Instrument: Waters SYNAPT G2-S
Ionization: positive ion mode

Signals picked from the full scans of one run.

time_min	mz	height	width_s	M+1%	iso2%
0.41	415.3549	1.8e3	8	-	-
0.41	81.0699	1.2e3	11	-	-
0.43	663.4516	3.3e4	12	47	15
0.43	701.4073	1.3e4	13	49	22
0.43	685.4336	1.0e4	12	55	17
0.43	495.2639	2.3e3	6	-	-
0.43	371.7163	2.2e3	6	-	-
0.43	397.3810	1.9e3	8	-	-
0.43	395.3660	1.8e3	13	-	-
0.45	551.3266	2.9e3	9	-	-
0.47	406.1709	2.2e3	13	-	-
0.47	637.4821	1.2e3	8	-	-
0.48	365.1431	9.0e2	9	-	-
0.48	955.5709	8.5e2	10	-	-
0.52	615.4999	1.3e3	16	-	-
0.54	653.4559	1.2e3	17	-	-
0.54	111.9685	5.5e2	23	-	-
0.54	519.1443	5.1e2	10	-	-
0.54	195.1423	3.7e2	7	-	-
0.55	340.3557	1.0e3	7	-	-
0.55	250.1188	4.6e2	15	-	-
0.57	232.1545	5.5e2	20	-	-
0.57	192.0555	4.2e2	10	-	-
0.59	215.1280	4.8e2	12	-	-
0.59	221.1395	4.6e2	9	-	-
0.59	122.0968	4.1e2	23	-	-
0.59	563.2263	3.2e2	7	-	-
0.60	267.9514	5.1e2	10	-	-
0.60	181.1250	4.6e2	21	-	-
0.60	297.2152	3.8e2	6	-	-
0.62	721.5525	6.6e2	11	-	-
0.62	442.2989	6.5e2	6	-	-
0.62	137.0930	5.2e2	6	-	-
0.64	220.1124	7.7e2	8	-	-
0.64	243.1339	4.7e2	18	-	-
0.67	193.1436	1.1e3	24	-	-
0.67	397.3787	6.3e2	6	-	-
0.67	174.0772	5.0e2	19	-	-
0.67	261.1820	4.7e2	12	-	-
0.67	89.9398	4.6e2	18	-	-
0.67	194.1027	4.2e2	13	-	-
0.67	207.9851	4.0e2	19	-	-
0.67	147.0914	3.6e2	8	-	-
0.69	277.1775	3.9e2	7	-	-
0.71	88.0142	5.4e2	12	-	-
0.71	146.0026	4.7e2	19	-	-
0.71	98.0969	4.0e2	16	-	-
0.71	197.1389	3.8e2	11	-	-
0.71	215.1045	3.4e2	9	-	-
0.72	135.1170	4.6e2	6	-	-
0.72	288.9209	4.0e2	19	-	-
0.72	252.9080	3.6e2	8	-	-
0.74	151.1227	3.8e2	7	-	-
0.74	279.1163	2.9e2	10	-	-
0.76	201.0466	4.3e2	13	-	-
0.78	162.0778	5.0e2	8	-	-
0.78	158.9697	3.4e2	7	-	-
0.78	163.1113	2.5e2	9	-	-
0.79	113.0712	5.3e2	10	-	-
0.79	429.0870	4.4e2	13	-	-
0.79	302.0789	4.2e2	12	-	-
0.79	191.0915	3.8e2	12	-	-
0.79	785.2764	3.3e2	10	-	-
0.83	184.8849	5.4e2	6	-	-
0.83	668.6167	5.1e2	22	-	-
0.83	218.1035	4.4e2	21	-	-
0.83	139.0860	4.2e2	16	-	-
0.83	332.3319	3.8e2	6	-	-
0.83	105.0708	3.8e2	8	-	-
0.83	136.0504	3.1e2	7	-	-
0.85	179.9887	7.8e2	24	-	-
0.86	153.1016	3.7e2	14	-	-
